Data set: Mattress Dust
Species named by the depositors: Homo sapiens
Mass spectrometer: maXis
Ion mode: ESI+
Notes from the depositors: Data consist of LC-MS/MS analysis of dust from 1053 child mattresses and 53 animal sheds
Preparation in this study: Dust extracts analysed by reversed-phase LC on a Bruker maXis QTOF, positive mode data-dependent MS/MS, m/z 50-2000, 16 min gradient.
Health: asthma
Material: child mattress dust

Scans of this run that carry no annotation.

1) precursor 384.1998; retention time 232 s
| Peak m/z | Abundance |
| ---: | ---: |
| 189.042 | 11 |
| 381.694 | 15 |
| 384.202 | 100 |

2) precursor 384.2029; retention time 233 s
| Peak m/z | Abundance |
| ---: | ---: |
| 177.107 | 11 |
| 277.094 | 12 |
| 381.689 | 11 |
| 384.202 | 100 |

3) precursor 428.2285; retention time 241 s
| Peak m/z | Abundance |
| ---: | ---: |
| 202.112 | 10 |
| 428.227 | 100 |

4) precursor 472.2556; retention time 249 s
| Peak m/z | Abundance |
| ---: | ---: |
| 133.085 | 5 |
| 469.751 | 6 |
| 470.745 | 4 |
| 472.255 | 100 |

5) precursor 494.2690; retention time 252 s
| Peak m/z | Abundance |
| ---: | ---: |
| 177.113 | 8 |
| 491.265 | 7 |
| 491.752 | 10 |
| 492.268 | 5 |
| 494.268 | 100 |

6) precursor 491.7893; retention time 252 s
| Peak m/z | Abundance |
| ---: | ---: |
| 133.088 | 100 |
| 166.087 | 70 |
| 177.112 | 83 |
| 221.134 | 56 |

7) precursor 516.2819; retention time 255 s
| Peak m/z | Abundance |
| ---: | ---: |
| 133.085 | 7 |
| 177.112 | 5 |
| 513.776 | 6 |
| 514.279 | 4 |
| 516.281 | 100 |

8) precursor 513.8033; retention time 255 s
| Peak m/z | Abundance |
| ---: | ---: |
| 133.087 | 100 |
| 144.079 | 60 |
| 166.091 | 37 |
| 177.111 | 63 |

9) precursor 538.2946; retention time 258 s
| Peak m/z | Abundance |
| ---: | ---: |
| 537.314 | 6 |
| 538.293 | 100 |
| 538.793 | 67 |

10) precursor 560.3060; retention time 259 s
| Peak m/z | Abundance |
| ---: | ---: |
| 144.076 | 4 |
| 177.108 | 4 |
| 557.800 | 3 |
| 560.308 | 100 |

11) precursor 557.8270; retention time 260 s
| Peak m/z | Abundance |
| ---: | ---: |
| 177.113 | 100 |

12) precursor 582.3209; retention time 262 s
| Peak m/z | Abundance |
| ---: | ---: |
| 133.093 | 4 |
| 166.089 | 5 |
| 177.111 | 4 |
| 579.313 | 5 |
| 579.808 | 3 |
| 580.324 | 4 |
| 582.320 | 100 |

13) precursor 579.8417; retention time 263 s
| Peak m/z | Abundance |
| ---: | ---: |
| 133.086 | 65 |
| 144.074 | 74 |
| 177.110 | 100 |
| 188.099 | 53 |
| 578.289 | 46 |

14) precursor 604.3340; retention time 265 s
| Peak m/z | Abundance |
| ---: | ---: |
| 133.085 | 5 |
| 144.076 | 4 |
| 166.092 | 3 |
| 177.116 | 5 |
| 601.825 | 4 |
| 604.332 | 100 |

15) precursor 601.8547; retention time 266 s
| Peak m/z | Abundance |
| ---: | ---: |
| 133.086 | 100 |
| 144.079 | 60 |
| 166.089 | 52 |
| 177.114 | 57 |

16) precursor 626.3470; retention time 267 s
| Peak m/z | Abundance |
| ---: | ---: |
| 144.076 | 3 |
| 166.089 | 5 |
| 177.112 | 4 |
| 623.339 | 4 |
| 626.347 | 100 |

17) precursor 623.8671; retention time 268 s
| Peak m/z | Abundance |
| ---: | ---: |
| 133.085 | 70 |
| 144.078 | 85 |
| 177.111 | 94 |
| 188.102 | 100 |
| 232.129 | 54 |

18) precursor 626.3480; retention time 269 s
| Peak m/z | Abundance |
| ---: | ---: |
| 177.116 | 5 |
| 626.350 | 100 |

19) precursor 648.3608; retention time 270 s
| Peak m/z | Abundance |
| ---: | ---: |
| 144.078 | 4 |
| 166.088 | 4 |
| 177.112 | 6 |
| 648.362 | 100 |

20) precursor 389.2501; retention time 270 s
| Peak m/z | Abundance |
| ---: | ---: |
| 149.021 | 6 |
| 387.199 | 12 |
| 389.250 | 100 |

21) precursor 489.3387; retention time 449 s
| Peak m/z | Abundance |
| ---: | ---: |
| 162.988 | 4 |
| 365.147 | 4 |
| 383.157 | 3 |
| 419.178 | 4 |
| 489.339 | 100 |

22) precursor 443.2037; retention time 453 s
| Peak m/z | Abundance |
| ---: | ---: |
| 142.938 | 21 |
| 144.934 | 2 |
| 339.253 | 2 |
| 363.247 | 9 |
| 364.247 | 4 |
| 379.192 | 2 |
| 443.203 | 100 |

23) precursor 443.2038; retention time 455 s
| Peak m/z | Abundance |
| ---: | ---: |
| 142.938 | 14 |
| 193.062 | 4 |
| 195.060 | 4 |
| 319.216 | 4 |
| 363.246 | 7 |
| 419.175 | 4 |
| 437.178 | 4 |
| 443.203 | 100 |

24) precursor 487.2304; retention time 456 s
| Peak m/z | Abundance |
| ---: | ---: |
| 142.938 | 11 |
| 365.143 | 7 |
| 367.278 | 8 |
| 383.153 | 9 |
| 401.166 | 7 |
| 407.272 | 6 |
| 419.175 | 13 |
| 420.180 | 5 |
| 437.186 | 4 |
| 487.230 | 100 |

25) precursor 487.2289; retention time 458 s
| Peak m/z | Abundance |
| ---: | ---: |
| 142.937 | 3 |
| 365.144 | 3 |
| 367.280 | 6 |
| 383.150 | 6 |
| 401.165 | 6 |
| 407.271 | 8 |
| 419.174 | 10 |
| 420.177 | 4 |
| 437.185 | 4 |
| 487.229 | 100 |

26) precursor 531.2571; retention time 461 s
| Peak m/z | Abundance |
| ---: | ---: |
| 142.938 | 8 |
| 411.306 | 9 |
| 412.310 | 4 |
| 451.306 | 13 |
| 531.256 | 100 |

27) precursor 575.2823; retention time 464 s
| Peak m/z | Abundance |
| ---: | ---: |
| 455.331 | 10 |
| 456.334 | 5 |
| 495.321 | 5 |
| 572.864 | 7 |
| 575.283 | 100 |

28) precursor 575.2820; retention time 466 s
| Peak m/z | Abundance |
| ---: | ---: |
| 142.935 | 3 |
| 455.332 | 12 |
| 456.326 | 3 |
| 495.327 | 3 |
| 575.282 | 100 |

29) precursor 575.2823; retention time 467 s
| Peak m/z | Abundance |
| ---: | ---: |
| 265.101 | 2 |
| 455.337 | 11 |
| 456.335 | 2 |
| 495.317 | 5 |
| 575.282 | 100 |

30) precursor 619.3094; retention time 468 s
| Peak m/z | Abundance |
| ---: | ---: |
| 239.085 | 2 |
| 499.361 | 8 |
| 500.362 | 2 |
| 539.345 | 3 |
| 540.354 | 2 |
| 619.310 | 100 |

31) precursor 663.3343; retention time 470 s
| Peak m/z | Abundance |
| ---: | ---: |
| 543.383 | 6 |
| 544.388 | 3 |
| 561.391 | 1 |
| 563.404 | 1 |
| 583.375 | 1 |
| 661.384 | 1 |
| 663.335 | 100 |

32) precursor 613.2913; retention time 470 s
| Peak m/z | Abundance |
| ---: | ---: |
| 189.041 | 8 |
| 207.051 | 9 |
| 233.070 | 12 |
| 277.094 | 6 |
| 303.103 | 5 |
| 375.239 | 7 |
| 489.303 | 12 |
| 533.337 | 44 |
| 534.338 | 12 |
| 613.290 | 100 |

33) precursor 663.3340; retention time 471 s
| Peak m/z | Abundance |
| ---: | ---: |
| 543.386 | 4 |
| 544.386 | 1 |
| 583.381 | 1 |
| 660.324 | 1 |
| 661.413 | 1 |
| 663.334 | 100 |

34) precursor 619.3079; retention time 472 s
| Peak m/z | Abundance |
| ---: | ---: |
| 133.086 | 3 |
| 177.108 | 5 |
| 499.361 | 9 |
| 500.361 | 4 |
| 619.307 | 100 |

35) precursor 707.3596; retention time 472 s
| Peak m/z | Abundance |
| ---: | ---: |
| 587.408 | 3 |
| 606.414 | 1 |
| 705.411 | 1 |
| 707.360 | 100 |

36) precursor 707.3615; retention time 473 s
| Peak m/z | Abundance |
| ---: | ---: |
| 587.412 | 3 |
| 588.416 | 2 |
| 589.425 | 1 |
| 605.428 | 1 |
| 606.423 | 1 |
| 607.429 | 2 |
| 608.438 | 1 |
| 707.362 | 100 |

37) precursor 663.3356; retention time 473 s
| Peak m/z | Abundance |
| ---: | ---: |
| 221.134 | 2 |
| 543.387 | 4 |
| 544.388 | 2 |
| 661.396 | 2 |
| 663.337 | 100 |

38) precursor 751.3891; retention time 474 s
| Peak m/z | Abundance |
| ---: | ---: |
| 631.436 | 2 |
| 649.431 | 2 |
| 650.456 | 2 |
| 651.452 | 2 |
| 751.388 | 100 |

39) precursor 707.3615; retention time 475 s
| Peak m/z | Abundance |
| ---: | ---: |
| 133.085 | 2 |
| 177.109 | 2 |
| 587.404 | 4 |
| 588.408 | 4 |
| 607.437 | 2 |
| 707.361 | 100 |

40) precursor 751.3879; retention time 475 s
| Peak m/z | Abundance |
| ---: | ---: |
| 631.435 | 4 |
| 650.447 | 2 |
| 651.449 | 2 |
| 751.388 | 100 |

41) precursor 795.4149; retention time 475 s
| Peak m/z | Abundance |
| ---: | ---: |
| 693.458 | 3 |
| 694.478 | 6 |
| 795.414 | 100 |

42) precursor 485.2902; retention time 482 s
| Peak m/z | Abundance |
| ---: | ---: |
| 227.201 | 14 |
| 310.310 | 100 |
| 311.315 | 19 |
| 354.338 | 9 |
| 377.202 | 11 |
| 413.226 | 15 |
| 485.289 | 30 |

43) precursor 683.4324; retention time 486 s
| Peak m/z | Abundance |
| ---: | ---: |
| 597.323 | 2 |
| 683.432 | 100 |

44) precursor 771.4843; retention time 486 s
| Peak m/z | Abundance |
| ---: | ---: |
| 771.484 | 100 |

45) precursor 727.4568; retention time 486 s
| Peak m/z | Abundance |
| ---: | ---: |
| 724.490 | 2 |
| 727.458 | 100 |

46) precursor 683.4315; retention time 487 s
| Peak m/z | Abundance |
| ---: | ---: |
| 597.330 | 1 |
| 683.431 | 100 |

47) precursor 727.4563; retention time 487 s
| Peak m/z | Abundance |
| ---: | ---: |
| 723.968 | 2 |
| 727.458 | 100 |

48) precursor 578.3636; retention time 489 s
| Peak m/z | Abundance |
| ---: | ---: |
| 133.085 | 5 |
| 575.410 | 7 |
| 576.374 | 6 |
| 578.363 | 100 |

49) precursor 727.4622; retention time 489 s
| Peak m/z | Abundance |
| ---: | ---: |
| 556.348 | 4 |
| 727.460 | 100 |

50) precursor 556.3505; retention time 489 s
| Peak m/z | Abundance |
| ---: | ---: |
| 144.076 | 2 |
| 166.091 | 3 |
| 177.115 | 3 |
| 289.160 | 4 |
| 377.213 | 2 |
| 421.235 | 2 |
| 553.359 | 6 |
| 553.847 | 4 |
| 554.364 | 3 |
| 556.350 | 100 |

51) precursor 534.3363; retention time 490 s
| Peak m/z | Abundance |
| ---: | ---: |
| 133.083 | 6 |
| 144.075 | 3 |
| 166.091 | 3 |
| 177.112 | 4 |
| 333.186 | 4 |
| 531.330 | 4 |
| 531.383 | 3 |
| 532.347 | 3 |
| 532.398 | 3 |
| 534.336 | 100 |

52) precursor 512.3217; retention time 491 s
| Peak m/z | Abundance |
| ---: | ---: |
| 133.086 | 3 |
| 144.078 | 3 |
| 166.087 | 3 |
| 177.112 | 2 |
| 289.152 | 3 |
| 375.196 | 2 |
| 509.327 | 6 |
| 509.817 | 7 |
| 510.334 | 2 |
| 512.321 | 100 |

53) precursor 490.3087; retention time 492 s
| Peak m/z | Abundance |
| ---: | ---: |
| 133.084 | 2 |
| 144.076 | 3 |
| 177.110 | 2 |
| 289.160 | 2 |
| 333.194 | 4 |
| 377.211 | 2 |
| 487.296 | 2 |
| 487.357 | 5 |
| 487.804 | 2 |
| 490.309 | 100 |

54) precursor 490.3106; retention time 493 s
| Peak m/z | Abundance |
| ---: | ---: |
| 133.087 | 5 |
| 144.079 | 4 |
| 177.110 | 5 |
| 221.141 | 4 |
| 333.188 | 7 |
| 487.295 | 4 |
| 487.358 | 7 |
| 487.799 | 10 |
| 488.361 | 4 |
| 490.309 | 100 |

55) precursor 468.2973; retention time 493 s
| Peak m/z | Abundance |
| ---: | ---: |
| 133.084 | 3 |
| 177.114 | 3 |
| 333.190 | 4 |
| 377.218 | 2 |
| 383.183 | 2 |
| 419.225 | 3 |
| 465.300 | 5 |
| 465.795 | 3 |
| 466.300 | 3 |
| 468.297 | 100 |

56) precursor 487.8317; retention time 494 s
| Peak m/z | Abundance |
| ---: | ---: |
| 121.066 | 67 |
| 133.087 | 69 |
| 144.074 | 78 |
| 169.191 | 52 |
| 177.113 | 67 |
| 199.092 | 50 |
| 333.184 | 90 |
| 375.195 | 63 |
| 377.211 | 52 |
| 485.346 | 100 |

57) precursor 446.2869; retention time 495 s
| Peak m/z | Abundance |
| ---: | ---: |
| 177.112 | 3 |
| 233.070 | 3 |
| 289.166 | 2 |
| 333.185 | 3 |
| 377.206 | 4 |
| 443.281 | 4 |
| 443.339 | 5 |
| 443.782 | 8 |
| 444.281 | 3 |
| 446.285 | 100 |

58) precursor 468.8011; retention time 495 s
| Peak m/z | Abundance |
| ---: | ---: |
| 177.112 | 13 |
| 465.797 | 15 |
| 466.306 | 36 |
| 468.800 | 100 |

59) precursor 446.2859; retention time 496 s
| Peak m/z | Abundance |
| ---: | ---: |
| 133.086 | 6 |
| 333.195 | 8 |
| 443.278 | 12 |
| 443.336 | 22 |
| 443.766 | 9 |
| 444.340 | 14 |
| 446.284 | 100 |

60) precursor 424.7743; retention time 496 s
| Peak m/z | Abundance |
| ---: | ---: |
| 142.937 | 18 |
| 309.280 | 32 |
| 383.184 | 28 |
| 385.176 | 18 |
| 421.760 | 19 |
| 422.272 | 20 |
| 424.771 | 100 |

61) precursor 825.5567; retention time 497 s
| Peak m/z | Abundance |
| ---: | ---: |
| 133.087 | 3 |
| 825.559 | 100 |

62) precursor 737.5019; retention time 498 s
| Peak m/z | Abundance |
| ---: | ---: |
| 737.503 | 100 |

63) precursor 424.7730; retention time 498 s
| Peak m/z | Abundance |
| ---: | ---: |
| 309.280 | 5 |
| 324.325 | 100 |
| 325.327 | 13 |
| 383.183 | 6 |
| 424.771 | 6 |

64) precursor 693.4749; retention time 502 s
| Peak m/z | Abundance |
| ---: | ---: |
| 693.335 | 1 |
| 693.474 | 100 |

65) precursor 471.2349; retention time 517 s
| Peak m/z | Abundance |
| ---: | ---: |
| 142.937 | 16 |
| 351.291 | 3 |
| 391.275 | 8 |
| 392.270 | 3 |
| 471.235 | 100 |

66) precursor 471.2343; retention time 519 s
| Peak m/z | Abundance |
| ---: | ---: |
| 142.937 | 14 |
| 144.077 | 3 |
| 391.275 | 3 |
| 471.233 | 100 |

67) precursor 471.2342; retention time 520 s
| Peak m/z | Abundance |
| ---: | ---: |
| 142.937 | 23 |
| 144.938 | 5 |
| 391.276 | 7 |
| 471.233 | 100 |

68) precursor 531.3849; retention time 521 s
| Peak m/z | Abundance |
| ---: | ---: |
| 296.331 | 5 |
| 449.256 | 3 |
| 450.254 | 3 |
| 471.234 | 2 |
| 529.335 | 3 |
| 531.383 | 100 |

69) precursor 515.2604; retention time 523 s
| Peak m/z | Abundance |
| ---: | ---: |
| 142.937 | 3 |
| 395.310 | 4 |
| 435.302 | 4 |
| 436.307 | 2 |
| 515.260 | 100 |

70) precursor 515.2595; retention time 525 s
| Peak m/z | Abundance |
| ---: | ---: |
| 133.087 | 8 |
| 142.939 | 10 |
| 177.112 | 3 |
| 195.119 | 5 |
| 239.148 | 7 |
| 395.310 | 7 |
| 435.300 | 4 |
| 435.368 | 6 |
| 515.259 | 100 |

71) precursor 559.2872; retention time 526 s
| Peak m/z | Abundance |
| ---: | ---: |
| 142.938 | 3 |
| 439.339 | 8 |
| 441.335 | 1 |
| 455.332 | 2 |
| 479.333 | 5 |
| 559.287 | 100 |

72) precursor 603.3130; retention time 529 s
| Peak m/z | Abundance |
| ---: | ---: |
| 133.084 | 3 |
| 142.936 | 2 |
| 283.263 | 3 |
| 483.367 | 12 |
| 484.368 | 4 |
| 499.348 | 2 |
| 523.354 | 3 |
| 601.285 | 2 |
| 603.313 | 100 |

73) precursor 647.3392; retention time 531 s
| Peak m/z | Abundance |
| ---: | ---: |
| 527.391 | 5 |
| 528.394 | 2 |
| 567.387 | 2 |
| 568.380 | 1 |
| 647.340 | 100 |

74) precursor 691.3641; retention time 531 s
| Peak m/z | Abundance |
| ---: | ---: |
| 571.415 | 3 |
| 688.381 | 2 |
| 689.435 | 3 |
| 691.365 | 100 |

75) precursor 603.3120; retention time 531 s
| Peak m/z | Abundance |
| ---: | ---: |
| 133.085 | 6 |
| 177.115 | 5 |
| 483.358 | 10 |
| 603.312 | 100 |

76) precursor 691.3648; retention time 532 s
| Peak m/z | Abundance |
| ---: | ---: |
| 571.414 | 3 |
| 572.416 | 1 |
| 591.427 | 1 |
| 689.439 | 1 |
| 689.776 | 2 |
| 691.366 | 100 |

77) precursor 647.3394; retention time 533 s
| Peak m/z | Abundance |
| ---: | ---: |
| 177.110 | 2 |
| 527.388 | 6 |
| 645.412 | 2 |
| 647.338 | 100 |

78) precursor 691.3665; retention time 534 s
| Peak m/z | Abundance |
| ---: | ---: |
| 571.423 | 3 |
| 572.413 | 2 |
| 590.439 | 1 |
| 689.441 | 1 |
| 689.771 | 1 |
| 691.365 | 100 |

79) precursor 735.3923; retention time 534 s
| Peak m/z | Abundance |
| ---: | ---: |
| 634.455 | 2 |
| 635.456 | 3 |
| 735.392 | 100 |

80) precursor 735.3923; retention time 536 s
| Peak m/z | Abundance |
| ---: | ---: |
| 177.114 | 2 |
| 615.443 | 3 |
| 633.461 | 3 |
| 634.457 | 2 |
| 735.392 | 100 |

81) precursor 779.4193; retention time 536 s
| Peak m/z | Abundance |
| ---: | ---: |
| 677.481 | 5 |
| 678.484 | 7 |
| 779.417 | 100 |

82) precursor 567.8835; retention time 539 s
| Peak m/z | Abundance |
| ---: | ---: |
| 144.077 | 77 |
| 166.088 | 100 |
| 177.110 | 91 |

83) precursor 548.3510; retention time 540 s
| Peak m/z | Abundance |
| ---: | ---: |
| 133.086 | 4 |
| 144.075 | 7 |
| 155.069 | 4 |
| 166.089 | 6 |
| 188.102 | 4 |
| 243.114 | 4 |
| 377.207 | 4 |
| 545.411 | 5 |
| 548.349 | 100 |

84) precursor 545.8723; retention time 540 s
| Peak m/z | Abundance |
| ---: | ---: |
| 133.086 | 58 |
| 144.075 | 94 |
| 166.091 | 74 |
| 177.109 | 100 |
| 188.103 | 98 |
| 265.168 | 55 |
| 308.294 | 62 |
| 419.226 | 74 |

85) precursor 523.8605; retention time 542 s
| Peak m/z | Abundance |
| ---: | ---: |
| 133.085 | 60 |
| 144.076 | 100 |
| 166.090 | 36 |
| 177.113 | 42 |
| 333.187 | 42 |
| 377.217 | 70 |
| 421.233 | 41 |

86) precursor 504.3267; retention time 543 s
| Peak m/z | Abundance |
| ---: | ---: |
| 144.073 | 4 |
| 166.091 | 5 |
| 177.113 | 3 |
| 333.181 | 4 |
| 377.217 | 4 |
| 435.220 | 3 |
| 481.260 | 3 |
| 501.815 | 4 |
| 502.318 | 3 |
| 504.327 | 100 |

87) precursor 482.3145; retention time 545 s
| Peak m/z | Abundance |
| ---: | ---: |
| 144.077 | 4 |
| 177.109 | 5 |
| 221.136 | 6 |
| 419.221 | 3 |
| 479.304 | 8 |
| 479.813 | 3 |
| 480.368 | 4 |
| 482.315 | 100 |

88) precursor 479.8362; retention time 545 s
| Peak m/z | Abundance |
| ---: | ---: |
| 133.088 | 77 |
| 144.077 | 37 |
| 177.111 | 100 |
| 188.101 | 40 |
| 233.064 | 47 |
| 289.163 | 35 |
| 333.187 | 99 |
| 377.215 | 60 |
| 437.233 | 39 |

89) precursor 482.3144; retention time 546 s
| Peak m/z | Abundance |
| ---: | ---: |
| 133.085 | 9 |
| 144.076 | 4 |
| 166.092 | 7 |
| 177.113 | 8 |
| 333.191 | 4 |
| 479.807 | 4 |
| 480.364 | 5 |
| 482.313 | 100 |

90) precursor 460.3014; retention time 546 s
| Peak m/z | Abundance |
| ---: | ---: |
| 144.075 | 5 |
| 457.299 | 8 |
| 458.303 | 7 |
| 460.300 | 100 |

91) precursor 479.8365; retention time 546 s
| Peak m/z | Abundance |
| ---: | ---: |
| 133.085 | 100 |
| 333.189 | 52 |
| 377.210 | 58 |

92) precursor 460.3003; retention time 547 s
| Peak m/z | Abundance |
| ---: | ---: |
| 144.079 | 5 |
| 177.116 | 6 |
| 333.177 | 5 |
| 457.292 | 6 |
| 460.299 | 100 |

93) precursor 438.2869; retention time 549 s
| Peak m/z | Abundance |
| ---: | ---: |
| 435.787 | 18 |
| 436.277 | 18 |
| 438.287 | 100 |

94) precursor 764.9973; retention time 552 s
| Peak m/z | Abundance |
| ---: | ---: |
| 133.086 | 14 |
| 134.087 | 14 |
| 283.261 | 100 |
| 284.265 | 20 |

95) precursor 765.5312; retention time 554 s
| Peak m/z | Abundance |
| ---: | ---: |
| 283.258 | 6 |
| 765.532 | 100 |

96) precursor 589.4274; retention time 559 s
| Peak m/z | Abundance |
| ---: | ---: |
| 589.338 | 2 |
| 589.428 | 100 |

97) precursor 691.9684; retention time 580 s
| Peak m/z | Abundance |
| ---: | ---: |
| 133.086 | 100 |
| 144.073 | 81 |
| 166.089 | 86 |
| 177.113 | 59 |
| 188.104 | 60 |
| 333.186 | 57 |
| 377.213 | 50 |
| 421.249 | 34 |

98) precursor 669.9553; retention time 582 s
| Peak m/z | Abundance |
| ---: | ---: |
| 133.086 | 55 |
| 144.075 | 49 |
| 146.099 | 39 |
| 166.090 | 79 |
| 177.110 | 100 |
| 188.101 | 48 |
| 289.165 | 33 |
| 311.287 | 43 |
| 333.193 | 35 |
| 377.213 | 41 |

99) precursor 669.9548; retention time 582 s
| Peak m/z | Abundance |
| ---: | ---: |
| 133.086 | 100 |
| 144.072 | 83 |
| 166.087 | 64 |
| 177.111 | 64 |
| 188.097 | 29 |
| 221.139 | 31 |
| 311.293 | 65 |
| 312.297 | 32 |
| 333.187 | 42 |
| 421.243 | 66 |

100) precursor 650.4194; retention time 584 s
| Peak m/z | Abundance |
| ---: | ---: |
| 133.085 | 4 |
| 144.076 | 4 |
| 166.089 | 5 |
| 177.112 | 7 |
| 210.111 | 3 |
| 333.191 | 3 |
| 377.211 | 4 |
| 647.468 | 11 |
| 648.476 | 12 |
| 650.419 | 100 |

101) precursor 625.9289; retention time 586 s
| Peak m/z | Abundance |
| ---: | ---: |
| 102.067 | 58 |
| 133.086 | 100 |
| 144.074 | 85 |
| 166.087 | 79 |
| 177.112 | 69 |
| 188.102 | 35 |
| 221.139 | 72 |
| 333.186 | 48 |
| 377.214 | 61 |
| 441.311 | 46 |

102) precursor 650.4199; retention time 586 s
| Peak m/z | Abundance |
| ---: | ---: |
| 133.089 | 4 |
| 144.077 | 5 |
| 311.289 | 4 |
| 647.470 | 100 |
| 648.472 | 56 |
| 650.416 | 46 |

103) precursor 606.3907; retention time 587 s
| Peak m/z | Abundance |
| ---: | ---: |
| 133.085 | 4 |
| 144.075 | 4 |
| 166.089 | 2 |
| 177.110 | 4 |
| 210.113 | 3 |
| 289.155 | 4 |
| 377.208 | 3 |
| 603.441 | 19 |
| 604.445 | 22 |
| 606.391 | 100 |

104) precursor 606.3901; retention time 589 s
| Peak m/z | Abundance |
| ---: | ---: |
| 133.087 | 7 |
| 144.073 | 3 |
| 166.089 | 4 |
| 177.107 | 5 |
| 603.440 | 100 |
| 604.443 | 95 |
| 606.391 | 92 |

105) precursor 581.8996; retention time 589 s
| Peak m/z | Abundance |
| ---: | ---: |
| 133.085 | 67 |
| 166.090 | 27 |
| 177.111 | 57 |
| 188.100 | 22 |
| 221.138 | 39 |
| 283.261 | 100 |
| 284.265 | 24 |
| 333.182 | 32 |
| 377.212 | 35 |
| 421.239 | 22 |

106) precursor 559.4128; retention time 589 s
| Peak m/z | Abundance |
| ---: | ---: |
| 177.112 | 5 |
| 559.413 | 100 |

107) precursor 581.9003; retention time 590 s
| Peak m/z | Abundance |
| ---: | ---: |
| 133.087 | 35 |
| 144.075 | 71 |
| 166.090 | 59 |
| 177.111 | 100 |
| 221.135 | 55 |
| 283.260 | 99 |
| 284.267 | 37 |
| 377.210 | 37 |
| 421.246 | 33 |
| 441.314 | 29 |

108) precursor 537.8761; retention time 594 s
| Peak m/z | Abundance |
| ---: | ---: |
| 133.085 | 76 |
| 144.076 | 35 |
| 166.091 | 23 |
| 177.113 | 100 |
| 283.254 | 31 |
| 333.188 | 39 |
| 334.191 | 26 |
| 375.199 | 22 |
| 377.214 | 34 |

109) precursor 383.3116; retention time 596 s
| Peak m/z | Abundance |
| ---: | ---: |
| 338.379 | 8 |
| 350.373 | 5 |
| 368.388 | 13 |
| 383.311 | 100 |

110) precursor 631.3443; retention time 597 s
| Peak m/z | Abundance |
| ---: | ---: |
| 511.389 | 5 |
| 631.346 | 100 |

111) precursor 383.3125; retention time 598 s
| Peak m/z | Abundance |
| ---: | ---: |
| 338.384 | 9 |
| 350.376 | 4 |
| 368.389 | 20 |
| 383.312 | 100 |

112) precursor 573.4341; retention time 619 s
| Peak m/z | Abundance |
| ---: | ---: |
| 573.434 | 100 |

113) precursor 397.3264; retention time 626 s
| Peak m/z | Abundance |
| ---: | ---: |
| 175.015 | 12 |
| 382.398 | 2 |
| 397.325 | 100 |

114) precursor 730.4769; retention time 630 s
| Peak m/z | Abundance |
| ---: | ---: |
| 133.087 | 12 |
| 144.074 | 8 |
| 166.087 | 7 |
| 177.114 | 8 |
| 730.475 | 100 |

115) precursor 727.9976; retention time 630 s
| Peak m/z | Abundance |
| ---: | ---: |
| 133.086 | 66 |
| 144.077 | 100 |
| 166.089 | 67 |
| 177.111 | 64 |
| 188.104 | 41 |
| 265.166 | 28 |
| 419.220 | 33 |
| 421.236 | 43 |

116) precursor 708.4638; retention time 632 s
| Peak m/z | Abundance |
| ---: | ---: |
| 133.084 | 4 |
| 144.078 | 8 |
| 177.109 | 5 |
| 188.100 | 4 |
| 210.113 | 3 |
| 333.188 | 3 |
| 708.464 | 100 |

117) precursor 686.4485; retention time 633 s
| Peak m/z | Abundance |
| ---: | ---: |
| 133.088 | 3 |
| 144.073 | 5 |
| 166.089 | 3 |
| 177.112 | 4 |
| 232.131 | 2 |
| 333.185 | 2 |
| 377.213 | 2 |
| 419.216 | 3 |
| 543.385 | 3 |
| 686.449 | 100 |

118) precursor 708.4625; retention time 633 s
| Peak m/z | Abundance |
| ---: | ---: |
| 144.077 | 6 |
| 177.114 | 5 |
| 188.100 | 4 |
| 377.205 | 5 |
| 708.462 | 100 |
